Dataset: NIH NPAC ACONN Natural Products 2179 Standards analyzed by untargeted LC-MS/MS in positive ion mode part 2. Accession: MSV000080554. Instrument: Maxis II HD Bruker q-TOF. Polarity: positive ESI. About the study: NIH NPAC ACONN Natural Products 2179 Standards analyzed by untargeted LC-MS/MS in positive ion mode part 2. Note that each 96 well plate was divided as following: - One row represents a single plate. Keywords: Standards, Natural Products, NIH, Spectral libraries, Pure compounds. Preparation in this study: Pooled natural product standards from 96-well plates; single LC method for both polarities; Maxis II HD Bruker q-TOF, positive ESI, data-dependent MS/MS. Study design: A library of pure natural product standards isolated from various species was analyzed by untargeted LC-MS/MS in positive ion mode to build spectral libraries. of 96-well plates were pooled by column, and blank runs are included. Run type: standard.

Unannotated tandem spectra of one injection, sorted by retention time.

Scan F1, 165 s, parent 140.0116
Peak m/z & Abundance \\
78.989 & 141 \\
80.991 & 274 \\
90.982 & 192 \\
97.009 & 1000 \\
99.003 & 565 \\
101.993 & 283 \\
103.006 & 156 \\
106.010 & 101 \\
106.975 & 117 \\
108.947 & 129 \\
108.992 & 105 \\
117.011 & 112 \\
122.007 & 166 \\
122.931 & 101 \\
122.996 & 140 \\
124.964 & 606 \\
125.971 & 141 \\
132.998 & 154 \\

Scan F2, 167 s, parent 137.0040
Peak m/z & Abundance \\
76.996 & 26 \\
77.987 & 120 \\
86.004 & 200 \\
86.992 & 522 \\
87.121 & 28 \\
91.986 & 28 \\
95.009 & 1000 \\
95.122 & 25 \\
95.999 & 665 \\
97.002 & 92 \\
99.005 & 49 \\
104.015 & 251 \\
108.010 & 41 \\
116.008 & 55 \\
117.009 & 56 \\
118.948 & 54 \\
120.965 & 27 \\
125.012 & 49 \\

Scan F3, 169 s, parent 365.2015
Peak m/z & Abundance \\
79.020 & 288 \\
93.071 & 407 \\
95.046 & 336 \\
95.086 & 881 \\
105.071 & 440 \\
117.069 & 448 \\
121.061 & 318 \\
131.090 & 389 \\
135.082 & 1000 \\
141.089 & 485 \\
145.065 & 313 \\
151.075 & 529 \\
153.098 & 385 \\
159.082 & 312 \\
161.096 & 377 \\
177.090 & 364 \\
187.075 & 292 \\
311.168 & 327 \\

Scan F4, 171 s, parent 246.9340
Peak m/z & Abundance \\
90.904 & 267 \\
108.915 & 115 \\
125.003 & 132 \\
125.973 & 86 \\
126.923 & 99 \\
134.979 & 111 \\
140.996 & 155 \\
143.012 & 519 \\
143.985 & 439 \\
153.894 & 259 \\
159.008 & 958 \\
168.918 & 364 \\
168.993 & 321 \\
171.904 & 511 \\
186.900 & 62 \\
186.929 & 1000 \\
187.002 & 742 \\
189.916 & 174 \\

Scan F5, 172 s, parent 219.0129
Peak m/z & Abundance \\
72.937 & 59 \\
97.003 & 46 \\
105.967 & 51 \\
108.955 & 45 \\
117.017 & 58 \\
125.974 & 44 \\
134.955 & 61 \\
141.000 & 122 \\
141.988 & 84 \\
143.933 & 79 \\
143.984 & 270 \\
144.973 & 42 \\
145.982 & 140 \\
159.007 & 1000 \\
160.012 & 40 \\
161.949 & 50 \\
170.987 & 50 \\
174.954 & 49 \\

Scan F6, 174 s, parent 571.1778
Peak m/z & Abundance \\
104.073 & 186 \\
106.066 & 623 \\
131.049 & 781 \\
137.986 & 96 \\
138.981 & 37 \\
139.984 & 48 \\
176.072 & 1000 \\
177.075 & 41 \\
188.109 & 76 \\
216.104 & 112 \\
218.083 & 292 \\
269.045 & 218 \\
270.948 & 27 \\
275.139 & 94 \\
301.069 & 28 \\
303.137 & 223 \\
304.142 & 47 \\
305.143 & 36 \\

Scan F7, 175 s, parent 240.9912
Peak m/z & Abundance \\
79.023 & 53 \\
84.960 & 1000 \\
102.969 & 262 \\
120.984 & 103 \\
138.987 & 56 \\
153.029 & 59 \\
155.025 & 71 \\
162.974 & 262 \\
167.012 & 51 \\
169.052 & 53 \\
173.060 & 58 \\
180.984 & 561 \\
181.068 & 66 \\
182.015 & 67 \\
184.988 & 63 \\
196.024 & 58 \\
198.996 & 110 \\
223.091 & 53 \\

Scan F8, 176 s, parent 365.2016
Peak m/z & Abundance \\
95.048 & 218 \\
95.085 & 1000 \\
107.087 & 224 \\
119.086 & 255 \\
123.081 & 685 \\
135.083 & 752 \\
141.093 & 374 \\
151.076 & 529 \\
161.099 & 388 \\
177.092 & 259 \\
181.087 & 439 \\
223.097 & 458 \\
235.136 & 218 \\
301.185 & 195 \\
306.052 & 191 \\
319.190 & 190 \\
329.186 & 221 \\
330.178 & 214 \\

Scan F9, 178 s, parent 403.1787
Peak m/z & Abundance \\
79.051 & 13 \\
85.026 & 14 \\
108.016 & 9 \\
131.049 & 9 \\
134.991 & 12 \\
153.054 & 16 \\
171.064 & 9 \\
181.049 & 171 \\
181.088 & 25 \\
197.085 & 10 \\
273.143 & 17 \\
298.050 & 9 \\
314.953 & 10 \\
317.069 & 13 \\
339.109 & 8 \\
341.178 & 10 \\
355.007 & 9 \\
403.174 & 1000 \\

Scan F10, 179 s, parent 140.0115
Peak m/z & Abundance \\
78.966 & 241 \\
78.995 & 453 \\
80.990 & 564 \\
88.965 & 181 \\
88.982 & 222 \\
97.010 & 712 \\
99.001 & 1000 \\
110.008 & 327 \\
117.021 & 268 \\
118.017 & 324 \\
119.008 & 77 \\
124.962 & 128 \\
124.998 & 505 \\
125.974 & 174 \\

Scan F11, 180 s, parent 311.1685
Peak m/z & Abundance \\
76.926 & 857 \\
91.054 & 420 \\
116.063 & 216 \\
128.062 & 288 \\
129.069 & 216 \\
131.086 & 198 \\
138.073 & 193 \\
142.079 & 239 \\
147.081 & 208 \\
154.942 & 625 \\
159.119 & 200 \\
170.958 & 467 \\
172.953 & 868 \\
190.965 & 1000 \\
197.097 & 363 \\
207.116 & 219 \\
211.145 & 193 \\
232.957 & 328 \\

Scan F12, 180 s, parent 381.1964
Peak m/z & Abundance \\
95.049 & 275 \\
95.087 & 134 \\
119.087 & 196 \\
135.082 & 123 \\
137.023 & 569 \\
137.061 & 130 \\
151.076 & 1000 \\
151.113 & 350 \\
152.084 & 127 \\
152.115 & 139 \\
179.071 & 396 \\
193.087 & 528 \\
197.082 & 413 \\
217.123 & 143 \\
239.091 & 689 \\
289.182 & 295 \\
327.162 & 157 \\
335.186 & 167 \\

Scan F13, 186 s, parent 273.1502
Peak m/z & Abundance \\
81.066 & 73 \\
96.049 & 82 \\
106.991 & 109 \\
107.049 & 48 \\
138.997 & 64 \\
151.003 & 48 \\
155.956 & 47 \\
157.008 & 127 \\
157.067 & 72 \\
159.038 & 79 \\
164.142 & 61 \\
165.059 & 57 \\
173.942 & 56 \\
185.007 & 194 \\
187.113 & 52 \\
194.996 & 425 \\
212.998 & 90 \\
273.148 & 1000 \\

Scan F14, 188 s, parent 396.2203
Peak m/z & Abundance \\
105.070 & 6 \\
163.062 & 156 \\
164.067 & 16 \\
175.075 & 7 \\
188.079 & 12 \\
231.124 & 9 \\
259.131 & 8 \\
352.225 & 33 \\
353.236 & 5 \\
396.216 & 1000 \\

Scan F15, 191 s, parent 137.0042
Peak m/z & Abundance \\
70.980 & 38 \\
73.108 & 116 \\
76.998 & 68 \\
77.989 & 197 \\
78.998 & 60 \\
86.003 & 295 \\
86.993 & 1000 \\
87.094 & 51 \\
87.904 & 54 \\
95.008 & 926 \\
95.998 & 652 \\
97.001 & 78 \\
102.952 & 131 \\
104.015 & 229 \\
107.995 & 79 \\
116.007 & 115 \\
118.948 & 56 \\
125.011 & 94 \\

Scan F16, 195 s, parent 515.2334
Peak m/z & Abundance \\
91.056 & 122 \\
105.069 & 134 \\
107.087 & 582 \\
117.069 & 117 \\
135.083 & 362 \\
137.058 & 119 \\
143.089 & 152 \\
144.095 & 155 \\
163.078 & 285 \\
169.052 & 154 \\
171.117 & 140 \\
181.102 & 185 \\
273.113 & 424 \\
281.153 & 297 \\
309.152 & 501 \\
333.137 & 1000 \\
334.137 & 143 \\
345.158 & 115 \\

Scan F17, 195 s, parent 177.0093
Peak m/z & Abundance \\
76.996 & 48 \\
86.003 & 330 \\
86.994 & 168 \\
87.996 & 92 \\
94.984 & 56 \\
95.009 & 1000 \\
96.008 & 303 \\
97.003 & 89 \\
104.014 & 545 \\
105.013 & 178 \\
108.994 & 65 \\
116.006 & 323 \\
117.003 & 230 \\
118.001 & 132 \\
125.012 & 273 \\
126.010 & 92 \\
146.005 & 133 \\
147.006 & 105 \\

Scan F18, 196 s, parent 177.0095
Peak m/z & Abundance \\
76.996 & 61 \\
77.989 & 95 \\
86.003 & 258 \\
86.995 & 144 \\
87.996 & 42 \\
95.009 & 1000 \\
96.006 & 372 \\
97.004 & 123 \\
104.014 & 482 \\
105.012 & 139 \\
108.995 & 113 \\
116.006 & 201 \\
117.005 & 165 \\
118.001 & 102 \\
125.011 & 122 \\
126.010 & 123 \\
146.007 & 94 \\
147.005 & 143 \\

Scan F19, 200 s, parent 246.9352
Peak m/z & Abundance \\
90.903 & 257 \\
108.914 & 263 \\
109.976 & 67 \\
125.004 & 111 \\
125.971 & 87 \\
140.997 & 201 \\
143.013 & 432 \\
143.984 & 328 \\
153.894 & 539 \\
155.893 & 64 \\
159.007 & 765 \\
168.917 & 200 \\
168.992 & 259 \\
171.904 & 707 \\
186.930 & 1000 \\
187.002 & 430 \\
189.916 & 163 \\
204.935 & 70 \\

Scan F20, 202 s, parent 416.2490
Peak m/z & Abundance \\
91.056 & 406 \\
98.064 & 320 \\
105.071 & 265 \\
119.087 & 1000 \\
121.099 & 238 \\
131.086 & 219 \\
133.102 & 457 \\
138.097 & 201 \\
145.103 & 355 \\
147.081 & 916 \\
159.120 & 322 \\
161.098 & 202 \\
171.119 & 248 \\
187.148 & 236 \\
197.133 & 335 \\
267.181 & 380 \\
295.166 & 202 \\
416.250 & 261 \\

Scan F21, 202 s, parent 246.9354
Peak m/z & Abundance \\
90.903 & 236 \\
108.913 & 159 \\
109.980 & 91 \\
125.001 & 406 \\
125.975 & 116 \\
126.927 & 105 \\
140.998 & 153 \\
143.012 & 363 \\
143.983 & 222 \\
153.894 & 459 \\
159.007 & 1000 \\
168.005 & 88 \\
168.917 & 427 \\
168.992 & 488 \\
171.906 & 952 \\
186.929 & 890 \\
187.003 & 390 \\
189.914 & 228 \\

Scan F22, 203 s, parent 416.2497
Peak m/z & Abundance \\
91.052 & 287 \\
93.068 & 333 \\
98.062 & 221 \\
105.071 & 209 \\
117.071 & 234 \\
119.086 & 1000 \\
121.100 & 426 \\
131.085 & 221 \\
133.102 & 272 \\
145.100 & 372 \\
147.081 & 749 \\
148.087 & 208 \\
161.097 & 213 \\
187.151 & 211 \\
267.178 & 363 \\
352.225 & 198 \\
380.220 & 229 \\
398.237 & 195 \\

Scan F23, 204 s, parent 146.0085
Peak m/z & Abundance \\
72.930 & 234 \\
76.996 & 176 \\
77.986 & 179 \\
86.005 & 282 \\
86.991 & 740 \\
88.915 & 246 \\
94.923 & 250 \\
95.010 & 534 \\
96.000 & 1000 \\
104.011 & 202 \\
108.958 & 235 \\
116.004 & 773 \\
118.003 & 241 \\
121.913 & 252 \\
126.969 & 183 \\
135.932 & 328 \\
136.936 & 179 \\
137.944 & 182 \\

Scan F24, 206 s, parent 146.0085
Peak m/z & Abundance \\
72.937 & 39 \\
86.992 & 413 \\
90.948 & 212 \\
95.010 & 1000 \\
95.999 & 182 \\
104.015 & 580 \\
116.005 & 38 \\
116.911 & 156 \\
120.921 & 43 \\
128.948 & 40 \\
134.920 & 89 \\
135.944 & 62 \\
137.951 & 82 \\

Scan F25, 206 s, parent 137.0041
Peak m/z & Abundance \\
74.965 & 33 \\
77.988 & 231 \\
80.018 & 38 \\
86.002 & 287 \\
86.993 & 822 \\
87.059 & 33 \\
87.925 & 43 \\
87.997 & 33 \\
95.010 & 1000 \\
95.999 & 813 \\
97.995 & 31 \\
102.952 & 27 \\
104.014 & 741 \\
108.015 & 73 \\
109.007 & 31 \\
116.005 & 109 \\
125.011 & 134 \\
126.015 & 28 \\

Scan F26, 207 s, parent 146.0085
Peak m/z & Abundance \\
86.005 & 255 \\
86.977 & 161 \\
86.994 & 251 \\
88.004 & 104 \\
88.913 & 109 \\
90.946 & 398 \\
95.010 & 1000 \\
96.005 & 751 \\
99.005 & 136 \\
100.942 & 104 \\
104.016 & 454 \\
106.979 & 103 \\
113.024 & 240 \\
116.004 & 188 \\
125.012 & 166 \\
134.918 & 96 \\
135.940 & 120 \\
136.961 & 104 \\

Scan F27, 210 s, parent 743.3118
Peak m/z & Abundance \\
137.062 & 118 \\
151.077 & 1000 \\
152.079 & 119 \\
163.078 & 130 \\
177.090 & 285 \\
189.097 & 102 \\
241.087 & 112 \\
253.088 & 261 \\
271.098 & 530 \\
285.113 & 275 \\
286.117 & 119 \\
297.110 & 99 \\
507.201 & 465 \\
508.206 & 146 \\
711.294 & 156 \\
725.304 & 792 \\
726.304 & 233 \\
743.307 & 457 \\

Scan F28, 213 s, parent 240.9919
Peak m/z & Abundance \\
84.958 & 1000 \\
88.937 & 79 \\
102.970 & 574 \\
121.991 & 68 \\
125.008 & 109 \\
133.016 & 64 \\
134.982 & 71 \\
136.957 & 71 \\
138.990 & 66 \\
152.994 & 185 \\
153.057 & 80 \\
162.973 & 116 \\
167.013 & 153 \\
171.005 & 60 \\
180.981 & 414 \\
184.989 & 156 \\
198.995 & 87 \\
216.928 & 72 \\

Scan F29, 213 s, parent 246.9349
Peak m/z & Abundance \\
90.902 & 188 \\
99.000 & 77 \\
105.046 & 68 \\
108.912 & 118 \\
125.000 & 101 \\
126.924 & 85 \\
140.996 & 87 \\
143.014 & 166 \\
143.988 & 176 \\
153.895 & 333 \\
159.008 & 566 \\
168.918 & 162 \\
168.993 & 275 \\
171.906 & 1000 \\
186.929 & 930 \\
187.003 & 264 \\
189.917 & 130 \\
204.938 & 61 \\

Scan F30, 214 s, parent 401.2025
Peak m/z & Abundance \\
106.040 & 237 \\
128.060 & 206 \\
130.078 & 398 \\
143.086 & 229 \\
145.100 & 364 \\
155.086 & 163 \\
158.073 & 691 \\
159.075 & 212 \\
166.064 & 319 \\
167.070 & 205 \\
173.100 & 1000 \\
181.088 & 888 \\
183.091 & 246 \\
195.104 & 896 \\
201.090 & 719 \\
202.097 & 142 \\
209.121 & 156 \\
233.118 & 663 \\
